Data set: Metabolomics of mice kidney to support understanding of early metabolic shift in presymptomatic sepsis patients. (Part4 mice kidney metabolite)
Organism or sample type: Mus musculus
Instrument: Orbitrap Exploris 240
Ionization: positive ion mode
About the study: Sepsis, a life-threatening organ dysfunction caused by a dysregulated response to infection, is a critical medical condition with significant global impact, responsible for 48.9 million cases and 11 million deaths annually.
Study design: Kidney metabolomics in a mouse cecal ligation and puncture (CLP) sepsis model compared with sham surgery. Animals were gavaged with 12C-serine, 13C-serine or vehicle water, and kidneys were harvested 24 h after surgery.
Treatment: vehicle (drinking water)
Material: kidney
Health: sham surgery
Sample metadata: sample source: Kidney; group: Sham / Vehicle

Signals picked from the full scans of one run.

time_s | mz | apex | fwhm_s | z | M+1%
409 | 330.239 | 3.3e7 | 3 | 1 | 18
409 | 318.181 | 2.6e7 | 3 | 1 | 18
409 | 352.221 | 1.2e7 | 3 | 1 | 18
409 | 213.160 | 4.6e6 | 3 | - | -
410 | 559.984 | 6.6e6 | 3 | 3 | 78
410 | 604.010 | 4.0e7 | 3 | 3 | 102
410 | 696.596 | 6.2e6 | 3 | - | -
410 | 696.797 | 6.1e6 | 3 | - | -
410 | 905.511 | 5.5e6 | 3 | 2 | 104
410 | 870.493 | 5.3e6 | 3 | 2 | 72
410 | 870.746 | 4.9e6 | 3 | - | -
410 | 696.997 | 4.6e6 | 3 | - | -
410 | 696.396 | 4.1e6 | 3 | - | -
411 | 279.170 | 1.0e8 | 3 | 1 | 16
411 | 557.334 | 1.4e7 | 3 | 1 | 30
411 | 714.902 | 1.3e7 | 3 | 2 | 77
411 | 301.152 | 9.5e6 | 3 | 1 | 18
411 | 733.712 | 8.3e6 | 3 | 3 | 126
411 | 648.365 | 4.8e6 | 3 | 2 | 78
414 | 695.370 | 1.2e7 | 3 | 3 | 118
414 | 705.884 | 1.1e7 | 3 | 2 | 78
414 | 581.325 | 1.2e7 | 3 | 2 | 68
414 | 389.219 | 5.1e6 | 3 | - | -
414 | 159.065 | 4.8e6 | 3 | - | -
415 | 558.289 | 8.5e6 | 3 | 2 | 53
416 | 245.186 | 7.9e7 | 3 | 1 | 13
416 | 686.722 | 2.4e7 | 3 | 3 | 121
416 | 489.365 | 7.1e6 | 3 | 1 | 24
416 | 784.753 | 6.7e6 | 3 | 3 | 131
416 | 652.828 | 6.1e6 | 3 | 2 | 71
416 | 146.118 | 5.4e6 | 3 | - | -
416 | 267.168 | 5.2e6 | 3 | 1 | 10
416 | 313.155 | 4.9e6 | 3 | 1 | 22
416 | 217.107 | 4.8e6 | 3 | - | -
416 | 783.962 | 4.0e6 | 3 | - | -
416 | 619.577 | 2.1e7 | 3 | 2 | 42
416 | 619.327 | 1.7e7 | 3 | 2 | 94
416 | 825.433 | 9.5e6 | 3 | 3 | 138
417 | 733.085 | 1.1e7 | 3 | 3 | 127
417 | 639.364 | 8.9e6 | 3 | 3 | 105
418 | 662.857 | 5.0e7 | 3 | 2 | 82
418 | 673.848 | 7.0e6 | 3 | 2 | 75
419 | 536.338 | 4.1e7 | 3 | 2 | 59
419 | 415.292 | 1.4e7 | 3 | 1 | 22
420 | 344.255 | 2.2e7 | 3 | 1 | 17
420 | 366.237 | 9.2e6 | 3 | 1 | 18
420 | 618.888 | 7.1e6 | 3 | 2 | 71
421 | 772.383 | 4.9e6 | 3 | 2 | 89
421 | 391.201 | 4.3e6 | 3 | - | -
422 | 778.432 | 2.1e7 | 5 | 3 | 130
423 | 529.330 | 6.8e7 | 3 | 2 | 59
423 | 665.694 | 2.3e7 | 3 | 3 | 108
423 | 277.158 | 7.2e6 | 3 | 1 | 15
423 | 967.518 | 1.8e7 | 3 | 1 | 10
423 | 967.267 | 1.7e7 | 3 | 2 | 91
423 | 774.216 | 1.1e7 | 3 | - | -
423 | 774.015 | 1.1e7 | 3 | 1 | 10
423 | 774.416 | 9.8e6 | 3 | 1 | 7
423 | 968.019 | 9.3e6 | 3 | - | -
423 | 967.016 | 9.3e6 | 3 | - | -
423 | 774.616 | 5.6e6 | 3 | - | -
423 | 773.815 | 5.0e6 | 3 | 1 | 48
425 | 689.373 | 2.8e7 | 3 | 3 | 113
425 | 721.233 | 8.9e6 | 3 | - | -
425 | 721.067 | 6.7e6 | 3 | 3 | 102
425 | 865.278 | 6.4e6 | 3 | - | -
425 | 311.143 | 6.1e6 | 3 | - | -
425 | 865.479 | 5.7e6 | 3 | - | -
425 | 865.077 | 5.7e6 | 3 | 1 | 17
425 | 721.568 | 4.1e6 | 3 | - | -
426 | 540.304 | 3.4e7 | 3 | 2 | 65
426 | 827.434 | 3.1e7 | 3 | 2 | 87
426 | 838.424 | 7.8e6 | 3 | 2 | 103
426 | 551.958 | 4.5e6 | 3 | 3 | 85
426 | 670.366 | 4.1e6 | 3 | 3 | 113
427 | 708.933 | 1.1e7 | 3 | 2 | 79
427 | 777.019 | 1.7e7 | 3 | - | -
427 | 971.021 | 1.7e7 | 3 | 1 | 10
427 | 970.771 | 1.6e7 | 3 | 2 | 78
427 | 776.818 | 1.6e7 | 3 | - | -
427 | 777.219 | 1.3e7 | 3 | - | -
427 | 971.523 | 7.7e6 | 3 | - | -
427 | 777.420 | 7.5e6 | 3 | - | -
427 | 647.683 | 7.4e6 | 3 | - | -
427 | 776.618 | 7.3e6 | 3 | 1 | 52
427 | 970.520 | 6.7e6 | 3 | - | -
427 | 647.516 | 6.2e6 | 3 | 2 | 53
428 | 259.202 | 5.5e7 | 3 | 1 | 13
428 | 745.744 | 1.4e7 | 3 | - | -
428 | 507.318 | 1.3e7 | 3 | 1 | 28
428 | 845.918 | 1.3e7 | 3 | 2 | 111
428 | 745.577 | 1.1e7 | 3 | 3 | 99
428 | 894.692 | 9.8e6 | 3 | - | -
428 | 746.079 | 8.6e6 | 3 | - | -
428 | 894.892 | 7.8e6 | 3 | - | -
428 | 894.491 | 7.3e6 | 3 | 1 | 22
428 | 529.300 | 6.7e6 | 3 | 1 | 30
428 | 564.281 | 6.5e6 | 3 | 3 | 100
428 | 895.093 | 5.0e6 | 3 | - | -
428 | 745.411 | 4.5e6 | 3 | 1 | 47
428 | 281.184 | 4.4e6 | 3 | - | -
428 | 517.396 | 4.2e6 | 3 | - | -
429 | 352.160 | 2.1e7 | 3 | 1 | 15
429 | 697.899 | 1.2e7 | 3 | 2 | 46
429 | 275.113 | 1.2e7 | 3 | - | -
429 | 697.648 | 7.2e6 | 3 | 2 | 127
430 | 764.856 | 4.8e6 | 4 | - | -
430 | 764.633 | 4.4e6 | 4 | 3 | 104
430 | 764.745 | 4.2e6 | 4 | 3 | 75
430 | 688.371 | 4.1e6 | 4 | - | -
430 | 688.471 | 4.0e6 | 3 | - | -
431 | 647.598 | 1.8e7 | 3 | 2 | 117
431 | 834.442 | 1.3e7 | 3 | 2 | 89
431 | 648.350 | 1.0e7 | 3 | - | -
431 | 863.128 | 7.7e6 | 3 | 3 | 143
431 | 209.201 | 5.7e6 | 3 | - | -
431 | 823.089 | 5.5e6 | 3 | - | -
431 | 556.631 | 4.6e6 | 3 | 3 | 89
431 | 777.310 | 4.5e6 | 3 | - | -
431 | 699.780 | 4.4e6 | 3 | - | -
431 | 705.649 | 4.0e6 | 3 | - | -
431 | 647.849 | 2.6e7 | 3 | - | -
431 | 701.152 | 6.3e6 | 3 | 2 | 131
432 | 701.403 | 9.0e6 | 3 | 2 | 56
432 | 840.227 | 6.7e6 | 3 | 2 | 58
432 | 840.478 | 6.1e6 | 3 | - | -
432 | 672.383 | 5.4e6 | 3 | - | -
432 | 677.367 | 5.0e6 | 3 | 1 | 46
432 | 672.584 | 4.5e6 | 3 | - | -
433 | 726.802 | 7.1e6 | 3 | - | -
433 | 847.601 | 6.5e6 | 3 | 3 | 83
433 | 726.659 | 6.4e6 | 3 | - | -
433 | 847.433 | 5.9e6 | 3 | 3 | 129
433 | 687.366 | 5.6e6 | 3 | - | -
433 | 726.516 | 5.5e6 | 3 | - | -
433 | 726.945 | 5.2e6 | 3 | - | -
433 | 756.429 | 8.2e6 | 3 | - | -
433 | 756.629 | 7.9e6 | 3 | - | -
433 | 749.425 | 7.1e6 | 3 | 3 | 121
433 | 873.455 | 6.8e6 | 3 | - | -
433 | 897.993 | 6.7e6 | 3 | 2 | 91
433 | 756.830 | 6.0e6 | 3 | - | -
433 | 873.655 | 5.7e6 | 3 | - | -
433 | 813.445 | 5.0e6 | 3 | 3 | 133
433 | 873.255 | 4.6e6 | 3 | - | -
433 | 945.284 | 4.0e6 | 3 | 2 | 79
433 | 547.312 | 4.0e6 | 3 | 2 | 67
434 | 293.186 | 4.5e7 | 3 | 1 | 16
434 | 782.614 | 6.1e6 | 3 | - | -
434 | 782.714 | 5.9e6 | 3 | - | -
434 | 782.514 | 5.1e6 | 3 | - | -
434 | 782.814 | 4.0e6 | 3 | - | -
434 | 315.168 | 4.0e6 | 3 | - | -
435 | 791.671 | 5.9e6 | 3 | 2 | 52
436 | 669.112 | 1.5e7 | 3 | 2 | 44
436 | 613.429 | 1.1e7 | 3 | 1 | 35
436 | 668.861 | 9.5e6 | 3 | 2 | 131
436 | 891.813 | 6.4e6 | 3 | - | -
436 | 892.147 | 4.7e6 | 3 | - | -
436 | 791.420 | 4.0e6 | 3 | 2 | 125
437 | 876.258 | 5.1e6 | 3 | - | -
437 | 876.458 | 4.8e6 | 3 | - | -
437 | 690.870 | 1.3e7 | 3 | 2 | 43
437 | 690.619 | 8.5e6 | 3 | 2 | 113
437 | 740.425 | 5.6e6 | 3 | 2 | 59
438 | 651.352 | 1.3e7 | 3 | - | -
438 | 651.102 | 8.3e6 | 3 | 2 | 108
438 | 651.853 | 4.3e6 | 3 | - | -
438 | 867.800 | 4.0e6 | 3 | 3 | 126
439 | 163.133 | 1.1e7 | 3 | - | -
439 | 107.070 | 4.6e6 | 3 | - | -
440 | 358.270 | 7.2e6 | 3 | 1 | 19
443 | 171.149 | 2.0e7 | 3 | 1 | 9
443 | 713.377 | 4.6e6 | 3 | - | -
443 | 713.076 | 4.2e6 | 3 | 2 | 56
443 | 792.307 | 6.5e6 | 3 | - | -
443 | 792.417 | 5.6e6 | 3 | - | -
443 | 758.303 | 5.5e6 | 3 | - | -
443 | 758.203 | 4.9e6 | 3 | - | -
443 | 713.277 | 4.9e6 | 3 | - | -
443 | 713.177 | 4.8e6 | 3 | - | -
443 | 758.504 | 4.8e6 | 3 | - | -
443 | 842.446 | 4.6e6 | 3 | - | -
443 | 758.403 | 4.5e6 | 3 | - | -
443 | 792.195 | 4.3e6 | 3 | 3 | 118
444 | 762.067 | 7.2e6 | 5 | - | -
444 | 685.760 | 6.0e6 | 5 | - | -
444 | 200.165 | 5.5e6 | 3 | - | -
444 | 685.860 | 5.0e6 | 5 | - | -
444 | 685.560 | 4.9e6 | 5 | 2 | 56
445 | 627.445 | 3.6e7 | 3 | 1 | 37
445 | 856.948 | 8.0e6 | 5 | - | -
445 | 856.698 | 6.2e6 | 5 | 2 | 81
445 | 649.427 | 5.6e6 | 3 | 1 | 36
445 | 857.074 | 7.5e6 | 5 | - | -
445 | 685.660 | 6.0e6 | 5 | - | -
445 | 761.510 | 4.8e6 | 5 | - | -
445 | 762.178 | 4.1e6 | 5 | - | -
446 | 663.359 | 1.3e7 | 3 | - | -
446 | 761.844 | 1.3e7 | 5 | - | -
